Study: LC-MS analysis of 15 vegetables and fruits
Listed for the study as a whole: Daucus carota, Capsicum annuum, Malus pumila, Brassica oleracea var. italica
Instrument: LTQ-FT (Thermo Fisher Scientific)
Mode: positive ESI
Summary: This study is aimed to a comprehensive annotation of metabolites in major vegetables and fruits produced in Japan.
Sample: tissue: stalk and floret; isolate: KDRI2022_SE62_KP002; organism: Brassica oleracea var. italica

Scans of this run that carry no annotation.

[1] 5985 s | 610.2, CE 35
221.1[0.08]
222.1[0.05]
267.0[0.22]
268.0[0.14]
269.0[0.16]
281.1[0.13]
282.0[0.10]
283.1[0.08]
355.1[0.99]
356.1[1.00]
357.0[0.89]
371.9[0.05]
593.4[0.08]
594.4[0.05]

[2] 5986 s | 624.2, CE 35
221.1[0.10]
267.1[0.11]
280.9[0.17]
355.2[0.74]
371.2[0.09]
521.4[0.10]
525.3[0.11]
549.7[0.09]
563.2[0.26]
567.2[0.12]
587.3[0.09]
592.6[0.09]
605.3[1.00]
606.2[0.27]

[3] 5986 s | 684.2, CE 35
207.1[0.02]
221.1[0.03]
251.0[0.03]
267.1[0.03]
281.1[0.05]
325.0[0.07]
341.0[0.56]
355.1[0.21]
358.8[0.04]
429.0[1.00]
444.9[0.03]
666.2[0.03]

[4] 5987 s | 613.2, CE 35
223.1[0.05]
267.0[0.21]
268.0[0.19]
269.0[0.23]
270.1[0.08]
281.1[0.08]
283.1[0.11]
355.1[0.42]
356.0[0.64]
357.1[1.00]
358.1[0.76]
579.9[0.07]
594.4[0.11]
595.5[0.07]

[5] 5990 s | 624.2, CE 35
267.0[0.17]
281.0[0.10]
355.1[1.00]
493.5[0.08]
511.2[0.08]
549.5[0.20]
550.5[0.08]
564.1[0.14]
587.4[0.09]
591.3[0.12]
593.2[0.12]
605.3[0.46]
606.1[0.18]
606.7[0.26]

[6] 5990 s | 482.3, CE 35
310.5[0.02]
340.8[0.11]
341.4[0.65]
421.2[0.03]
424.1[0.03]
447.3[0.03]
451.1[0.02]
463.5[0.10]
464.2[1.00]
465.3[0.10]

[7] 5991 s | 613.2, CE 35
267.0[0.17]
268.0[0.17]
269.0[0.19]
270.0[0.10]
281.1[0.11]
282.1[0.10]
283.1[0.07]
355.1[0.45]
356.1[0.79]
357.1[1.00]
358.1[0.81]
580.0[0.07]
594.4[0.13]
595.5[0.08]

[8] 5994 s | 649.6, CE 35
245.3[0.09]
263.1[0.10]
311.3[0.09]
323.3[0.13]
351.2[0.16]
355.2[0.05]
369.3[0.37]
397.3[0.04]
575.0[0.09]
575.6[1.00]
592.9[0.26]
593.5[0.10]
613.5[0.05]
631.5[0.23]

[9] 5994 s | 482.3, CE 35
213.2[0.02]
341.3[0.88]
341.9[0.03]
421.1[0.07]
424.4[0.03]
436.5[0.06]
446.3[0.02]
454.4[0.02]
464.2[1.00]
465.3[0.22]

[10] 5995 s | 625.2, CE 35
267.1[0.10]
281.0[0.08]
355.1[0.34]
356.0[0.27]
371.4[0.08]
373.1[1.00]
391.1[0.45]
509.3[0.07]
551.4[0.14]
564.1[0.07]
575.6[0.13]
579.2[0.07]
606.4[0.21]
607.4[0.52]

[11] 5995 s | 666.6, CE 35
239.2[0.14]
355.0[0.20]
359.0[0.14]
389.1[0.16]
417.4[0.25]
429.0[0.24]
435.4[0.16]
569.4[0.24]
607.5[0.14]
608.7[0.14]
617.8[0.19]
636.2[0.15]
649.4[1.00]
650.5[0.34]

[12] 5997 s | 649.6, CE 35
245.2[0.10]
263.1[0.07]
311.2[0.05]
323.3[0.12]
351.3[0.14]
355.0[0.03]
367.3[0.04]
368.8[0.06]
369.4[0.28]
575.6[1.00]
593.2[0.30]
613.3[0.03]
631.3[0.15]
632.4[0.04]

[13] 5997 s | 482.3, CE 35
268.3[0.02]
341.3[0.71]
354.2[0.03]
421.1[0.06]
441.9[0.03]
446.0[0.08]
451.0[0.03]
464.1[1.00]
465.2[0.31]

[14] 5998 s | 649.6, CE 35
245.2[0.13]
323.3[0.13]
324.2[0.09]
351.2[0.17]
368.3[0.10]
369.3[0.54]
370.3[0.20]
575.5[0.96]
576.5[1.00]
592.4[0.08]
593.0[0.26]
594.0[0.45]
631.7[0.11]
632.5[0.36]

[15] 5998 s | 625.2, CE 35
266.9[0.05]
355.1[0.17]
355.9[0.12]
373.2[1.00]
379.2[0.05]
390.4[0.05]
391.1[0.37]
519.2[0.06]
551.3[0.07]
575.4[0.13]
589.4[0.06]
593.4[0.07]
606.7[0.26]
607.4[0.45]

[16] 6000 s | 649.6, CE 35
245.2[0.08]
263.2[0.07]
311.2[0.04]
323.3[0.08]
351.2[0.11]
367.4[0.04]
369.2[0.35]
397.3[0.03]
575.6[1.00]
591.4[0.04]
592.5[0.07]
593.2[0.28]
613.5[0.03]
631.4[0.11]

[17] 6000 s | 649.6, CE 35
245.1[0.10]
263.3[0.08]
311.2[0.09]
319.2[0.06]
323.3[0.13]
351.2[0.13]
369.2[0.46]
370.2[0.10]
575.6[1.00]
576.6[0.64]
593.2[0.27]
594.3[0.18]
631.7[0.11]
632.5[0.20]

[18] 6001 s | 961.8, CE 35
373.1[0.06]
390.8[0.03]
429.3[0.02]
625.4[1.00]
642.4[0.14]
643.0[0.21]
887.7[0.12]

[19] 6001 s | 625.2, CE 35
267.0[0.08]
267.9[0.10]
355.1[0.30]
356.0[0.36]
373.3[1.00]
391.0[0.29]
533.5[0.14]
551.2[0.27]
553.5[0.09]
575.3[0.11]
589.0[0.11]
593.1[0.14]
606.4[0.45]
607.4[0.64]

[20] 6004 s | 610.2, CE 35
221.1[0.05]
267.0[0.20]
281.1[0.09]
284.9[0.02]
355.0[1.00]
371.0[0.04]
576.8[0.03]

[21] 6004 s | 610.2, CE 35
221.0[0.07]
222.0[0.03]
267.0[0.22]
268.0[0.12]
281.0[0.12]
282.1[0.07]
284.8[0.03]
355.0[1.00]
356.1[0.77]
371.0[0.06]
372.0[0.04]
577.9[0.04]
592.9[0.02]
593.7[0.03]

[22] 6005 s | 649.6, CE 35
245.2[0.12]
263.2[0.11]
311.2[0.08]
323.2[0.12]
324.3[0.08]
351.3[0.19]
352.3[0.11]
369.2[0.45]
370.2[0.23]
575.5[0.94]
576.6[1.00]
593.1[0.26]
594.2[0.40]
632.5[0.24]

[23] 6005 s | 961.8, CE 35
373.3[0.03]
429.3[0.03]
625.4[1.00]
642.3[0.04]
642.9[0.29]
665.9[0.02]
887.8[0.12]

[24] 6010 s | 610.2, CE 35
221.1[0.05]
267.0[0.20]
281.0[0.09]
284.9[0.02]
355.0[1.00]
371.0[0.05]
576.9[0.03]

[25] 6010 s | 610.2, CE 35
221.0[0.07]
222.1[0.02]
266.9[0.23]
268.0[0.09]
281.0[0.12]
282.2[0.05]
284.9[0.02]
355.1[1.00]
356.0[0.60]
370.9[0.05]
372.0[0.03]
577.8[0.03]
593.6[0.04]

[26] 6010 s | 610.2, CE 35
221.1[0.07]
267.0[0.26]
268.0[0.12]
269.1[0.18]
281.0[0.12]
282.0[0.07]
283.1[0.07]
355.1[0.85]
356.1[0.86]
357.1[1.00]
370.9[0.06]
519.4[0.06]
578.9[0.05]
593.5[0.11]

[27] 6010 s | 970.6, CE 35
309.2[0.45]
468.3[0.30]
516.3[0.24]
575.5[0.35]
591.4[0.37]
680.8[0.58]
707.8[0.39]
720.6[0.45]
770.2[0.38]
790.8[0.24]
863.5[0.36]
919.4[0.51]
952.0[1.00]
970.8[0.52]

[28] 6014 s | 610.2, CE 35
221.1[0.05]
267.0[0.21]
281.1[0.12]
284.9[0.02]
355.0[1.00]
370.9[0.06]
415.0[0.02]
576.9[0.03]
592.6[0.02]

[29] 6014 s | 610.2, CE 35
221.1[0.07]
222.0[0.03]
267.0[0.22]
268.0[0.11]
281.0[0.11]
282.0[0.07]
284.9[0.04]
355.0[1.00]
356.0[0.82]
370.9[0.05]
371.9[0.04]
519.5[0.02]
578.0[0.04]
593.5[0.04]

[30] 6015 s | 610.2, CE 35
221.1[0.06]
223.1[0.04]
266.9[0.23]
268.0[0.13]
269.0[0.16]
281.0[0.14]
283.1[0.09]
355.0[0.81]
356.0[0.68]
357.0[1.00]
373.0[0.06]
519.5[0.06]
578.9[0.05]
593.5[0.12]
